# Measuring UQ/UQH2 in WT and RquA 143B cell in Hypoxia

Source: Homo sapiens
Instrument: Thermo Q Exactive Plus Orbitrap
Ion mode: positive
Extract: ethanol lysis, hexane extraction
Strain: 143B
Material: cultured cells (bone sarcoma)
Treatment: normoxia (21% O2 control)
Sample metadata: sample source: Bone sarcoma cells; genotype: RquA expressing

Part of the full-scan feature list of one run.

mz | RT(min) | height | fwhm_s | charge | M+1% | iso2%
866.681 | 3.12 | 5.4e4 | 10 | - | - | -
849.666 | 3.12 | 4.7e4 | 6 | - | - | -
805.553 | 3.12 | 4.1e4 | 1 | - | - | -
746.326 | 3.12 | 3.4e4 | 9 | - | - | -
866.655 | 3.13 | 4.2e4 | 2 | - | - | -
791.623 | 3.13 | 8.2e4 | 9 | - | - | -
611.540 | 3.13 | 3.2e4 | 6 | - | - | -
631.635 | 3.13 | 5.1e4 | 3 | - | - | -
613.622 | 3.13 | 1.2e5 | 1 | - | - | -
761.479 | 3.13 | 6.4e4 | 4 | - | - | -
731.581 | 3.13 | 5.6e4 | 3 | - | - | -
616.634 | 3.13 | 5.5e4 | 1 | - | - | -
760.877 | 3.13 | 5.2e4 | 2 | - | - | -
645.546 | 3.14 | 3.1e4 | 20 | - | - | -
606.554 | 3.14 | 8.2e4 | 19 | - | - | -
741.555 | 3.14 | 3.5e4 | 21 | - | - | -
686.558 | 3.14 | 6.9e4 | 6 | - | - | -
828.680 | 3.15 | 3.3e4 | 2 | - | - | -
876.673 | 3.15 | 3.2e4 | 1 | - | - | -
760.360 | 3.15 | 8.4e4 | 5 | - | - | -
830.564 | 3.15 | 4.1e4 | 23 | - | - | -
803.645 | 3.15 | 5.5e4 | 20 | - | - | -
852.668 | 3.15 | 3.4e4 | 1 | - | - | -
888.573 | 3.15 | 3.0e4 | 3 | - | - | -
604.538 | 3.15 | 4.8e4 | 2 | - | - | -
687.558 | 3.16 | 3.6e4 | 6 | - | - | -
723.525 | 3.16 | 8.0e4 | 3 | - | - | -
846.632 | 3.16 | 3.2e4 | 2 | 1 | 70 | -
664.458 | 3.16 | 3.5e4 | 3 | - | - | -
802.639 | 3.17 | 1.1e5 | 1 | - | - | -
723.545 | 3.17 | 8.5e4 | 1 | - | - | -
731.573 | 3.17 | 5.2e4 | 3 | - | - | -
829.700 | 3.17 | 3.4e4 | 7 | - | - | -
892.678 | 3.17 | 3.1e4 | 34 | - | - | -
793.576 | 3.17 | 8.1e4 | 10 | - | - | -
852.670 | 3.18 | 4.2e4 | 1 | - | - | -
698.558 | 3.18 | 6.2e4 | 9 | - | - | -
613.623 | 3.19 | 5.8e4 | 1 | - | - | -
803.647 | 3.19 | 5.2e4 | 13 | - | - | -
731.582 | 3.19 | 4.8e4 | 1 | - | - | -
889.583 | 3.19 | 3.4e4 | 11 | - | - | -
604.538 | 3.19 | 4.2e4 | 1 | - | - | -
883.608 | 3.20 | 3.0e4 | 16 | 1 | 73 | -
851.666 | 3.20 | 3.1e4 | 1 | - | - | -
828.699 | 3.20 | 4.5e4 | 2 | - | - | -
606.545 | 3.20 | 8.8e4 | 34 | - | - | -
791.623 | 3.20 | 7.0e4 | 3 | - | - | -
731.573 | 3.20 | 5.1e4 | 1 | - | - | -
717.570 | 3.20 | 4.6e4 | 10 | - | - | -
737.584 | 3.20 | 9.1e4 | 18 | - | - | -
759.577 | 3.21 | 1.1e5 | 3 | - | - | -
711.545 | 3.21 | 9.1e4 | 26 | - | - | -
723.525 | 3.21 | 6.1e4 | 1 | - | - | -
765.593 | 3.21 | 5.4e4 | 11 | - | - | -
852.679 | 3.21 | 4.1e4 | 1 | - | - | -
882.607 | 3.21 | 5.8e4 | 32 | - | - | -
760.469 | 3.21 | 1.3e5 | 3 | - | - | -
760.361 | 3.21 | 9.0e4 | 2 | - | - | -
604.616 | 3.21 | 3.0e4 | 7 | - | - | -
604.539 | 3.22 | 3.8e4 | 1 | - | - | -
854.554 | 3.22 | 6.2e4 | 12 | - | - | -
905.592 | 3.22 | 4.3e4 | 4 | - | - | -
706.434 | 3.22 | 4.2e4 | 2 | - | - | -
613.613 | 3.22 | 5.9e4 | 4 | - | - | -
647.457 | 3.22 | 3.4e4 | 1 | - | - | -
760.876 | 3.23 | 5.9e4 | 4 | - | - | -
731.580 | 3.23 | 5.0e4 | 1 | - | - | -
655.565 | 3.24 | 5.5e4 | 38 | - | - | -
880.596 | 3.24 | 3.4e4 | 12 | - | - | -
851.685 | 3.24 | 4.6e4 | 7 | - | - | -
631.625 | 3.24 | 3.7e4 | 9 | - | - | -
885.559 | 3.24 | 3.1e4 | 3 | - | - | -
717.567 | 3.24 | 3.1e4 | 2 | - | - | -
613.623 | 3.24 | 6.8e4 | 1 | - | - | -
723.545 | 3.25 | 6.8e4 | 5 | - | - | -
760.360 | 3.25 | 8.2e4 | 2 | 1 | 43 | -
731.576 | 3.25 | 5.2e4 | 2 | - | - | -
765.598 | 3.25 | 4.0e4 | 6 | - | - | -
888.559 | 3.26 | 3.9e4 | 1 | - | - | -
889.580 | 3.26 | 3.1e4 | 4 | - | - | -
761.481 | 3.26 | 6.2e4 | 5 | - | - | -
717.580 | 3.26 | 3.5e4 | 1 | - | - | -
906.599 | 3.26 | 4.7e4 | 23 | - | - | -
829.700 | 3.26 | 3.4e4 | 2 | - | - | -
828.679 | 3.26 | 3.2e4 | 1 | - | - | -
856.582 | 3.26 | 3.3e4 | 17 | - | - | -
859.595 | 3.26 | 3.0e4 | 11 | - | - | -
604.538 | 3.27 | 4.2e4 | 1 | - | - | -
889.554 | 3.27 | 3.2e4 | 1 | - | - | -
712.545 | 3.27 | 4.8e4 | 19 | - | - | -
852.667 | 3.27 | 4.6e4 | 5 | - | - | -
760.470 | 3.27 | 1.2e5 | 2 | - | - | -
889.579 | 3.27 | 3.8e4 | 11 | - | - | -
791.623 | 3.28 | 6.9e4 | 1 | - | - | -
611.542 | 3.28 | 3.3e4 | 11 | - | - | -
802.646 | 3.29 | 1.2e5 | 25 | - | - | -
616.633 | 3.29 | 3.7e4 | 4 | - | - | -
760.876 | 3.30 | 5.3e4 | 3 | - | - | -
731.574 | 3.30 | 5.0e4 | 2 | - | - | -
828.698 | 3.30 | 4.4e4 | 3 | - | - | -
760.360 | 3.31 | 7.6e4 | 2 | - | - | -
858.611 | 3.31 | 5.0e4 | 15 | - | - | -
723.546 | 3.31 | 4.9e4 | 10 | - | - | -
694.570 | 3.31 | 4.3e4 | 13 | - | - | -
846.633 | 3.31 | 4.1e4 | 3 | 1 | 58 | -
855.572 | 3.31 | 3.3e4 | 30 | - | - | -
604.610 | 3.31 | 3.0e4 | 5 | - | - | -
804.549 | 3.31 | 8.1e4 | 1 | - | - | -
905.591 | 3.31 | 3.9e4 | 4 | - | - | -
761.480 | 3.31 | 6.1e4 | 8 | - | - | -
678.564 | 3.32 | 7.0e4 | 12 | - | - | -
844.644 | 3.32 | 4.0e4 | 1 | - | - | -
829.706 | 3.32 | 4.0e4 | 6 | - | - | -
613.611 | 3.32 | 3.9e4 | 1 | - | - | -
761.303 | 3.32 | 3.7e4 | 10 | - | - | -
746.327 | 3.32 | 3.3e4 | 5 | - | - | -
845.625 | 3.32 | 3.0e4 | 3 | - | - | -
888.563 | 3.33 | 3.5e4 | 1 | - | - | -
613.625 | 3.33 | 5.3e4 | 1 | - | - | -
883.606 | 3.33 | 3.1e4 | 9 | - | - | -
854.554 | 3.33 | 4.5e4 | 5 | - | - | -
760.877 | 3.34 | 4.5e4 | 3 | - | - | -
905.593 | 3.34 | 4.1e4 | 13 | - | - | -
851.662 | 3.34 | 3.6e4 | 4 | - | - | -
760.359 | 3.35 | 7.5e4 | 1 | - | - | -
888.569 | 3.35 | 3.2e4 | 3 | - | - | -
604.538 | 3.35 | 3.8e4 | 1 | - | - | -
765.594 | 3.36 | 3.7e4 | 8 | - | - | -
613.625 | 3.36 | 6.9e4 | 3 | - | - | -
844.639 | 3.36 | 4.9e4 | 1 | - | - | -
731.569 | 3.36 | 4.6e4 | 3 | - | - | -
854.563 | 3.36 | 4.1e4 | 3 | - | - | -
851.687 | 3.37 | 4.4e4 | 3 | - | - | -
723.594 | 3.37 | 3.9e4 | 4 | - | - | -
760.360 | 3.38 | 6.8e4 | 1 | - | - | -
604.524 | 3.38 | 4.3e4 | 1 | - | - | -
799.633 | 3.39 | 1.4e5 | 1 | - | - | -
730.547 | 3.39 | 1.1e5 | 2 | - | - | -
852.676 | 3.39 | 4.7e4 | 3 | - | - | -
706.433 | 3.40 | 4.6e4 | 3 | - | - | -
803.652 | 3.40 | 3.7e4 | 2 | - | - | -
604.538 | 3.40 | 4.4e4 | 1 | - | - | -
791.574 | 3.40 | 8.5e4 | 2 | - | - | -
760.877 | 3.40 | 4.5e4 | 2 | - | - | -
866.679 | 3.42 | 5.5e4 | 1 | - | - | -
854.552 | 3.42 | 4.4e4 | 4 | - | - | -
844.643 | 3.42 | 5.1e4 | 2 | - | - | -
709.551 | 3.42 | 1.3e5 | 34 | 1 | 21 | -
852.685 | 3.42 | 3.7e4 | 1 | - | - | -
706.284 | 3.42 | 3.4e4 | 18 | - | - | -
793.577 | 3.42 | 8.0e4 | 13 | - | - | -
846.646 | 3.42 | 5.1e4 | 14 | - | - | -
746.326 | 3.42 | 3.3e4 | 3 | - | - | -
799.659 | 3.43 | 1.6e5 | 2 | - | - | -
760.470 | 3.43 | 1.2e5 | 1 | - | - | -
791.622 | 3.43 | 8.8e4 | 6 | - | - | -
849.661 | 3.43 | 4.4e4 | 2 | - | - | -
613.613 | 3.43 | 3.5e4 | 5 | - | - | -
804.554 | 3.44 | 9.8e4 | 25 | 1 | 67 | -
852.666 | 3.44 | 3.2e4 | 1 | - | - | -
791.572 | 3.44 | 7.3e4 | 1 | - | - | -
655.565 | 3.44 | 5.0e4 | 11 | - | - | -
826.651 | 3.45 | 7.7e4 | 1 | - | - | -
761.480 | 3.45 | 5.7e4 | 2 | - | - | -
826.676 | 3.45 | 8.2e4 | 3 | - | - | -
828.692 | 3.45 | 4.4e4 | 1 | - | - | -
860.641 | 3.45 | 5.3e4 | 4 | - | - | -
854.553 | 3.45 | 4.6e4 | 2 | - | - | -
723.596 | 3.45 | 4.3e4 | 5 | - | - | -
760.471 | 3.46 | 1.2e5 | 1 | - | - | -
799.635 | 3.46 | 1.4e5 | 2 | - | - | -
829.699 | 3.46 | 3.6e4 | 7 | - | - | -
828.553 | 3.46 | 3.5e4 | 5 | - | - | -
703.481 | 3.46 | 9.5e4 | 1 | - | - | -
852.682 | 3.46 | 4.2e4 | 1 | - | - | -
760.876 | 3.46 | 5.2e4 | 2 | - | - | -
846.632 | 3.46 | 3.6e4 | 2 | - | - | -
645.543 | 3.46 | 3.5e4 | 3 | - | - | -
888.556 | 3.47 | 3.2e4 | 2 | - | - | -
731.575 | 3.47 | 5.3e4 | 5 | - | - | -
608.465 | 3.47 | 3.6e4 | 3 | - | - | -
723.531 | 3.47 | 3.0e4 | 1 | - | - | -
799.661 | 3.48 | 1.5e5 | 2 | - | - | -
802.638 | 3.48 | 1.2e5 | 11 | - | - | -
846.646 | 3.48 | 4.6e4 | 2 | - | - | -
607.560 | 3.48 | 3.5e4 | 26 | - | - | -
710.558 | 3.48 | 3.0e4 | 11 | - | - | -
868.686 | 3.48 | 5.3e4 | 47 | 1 | 52 | -
791.574 | 3.49 | 8.5e4 | 3 | - | - | -
761.481 | 3.49 | 5.8e4 | 11 | - | - | -
849.669 | 3.49 | 4.7e4 | 2 | - | - | -
791.620 | 3.49 | 8.1e4 | 2 | - | - | -
889.574 | 3.49 | 3.5e4 | 2 | - | - | -
729.533 | 3.49 | 1.2e5 | 40 | - | - | -
804.555 | 3.50 | 1.0e5 | 5 | - | - | -
858.613 | 3.50 | 5.6e4 | 12 | - | - | -
844.647 | 3.50 | 3.9e4 | 1 | - | - | -
706.284 | 3.50 | 3.4e4 | 1 | - | - | -
826.659 | 3.50 | 8.2e4 | 1 | - | - | -
613.530 | 3.51 | 5.2e4 | 3 | - | - | -
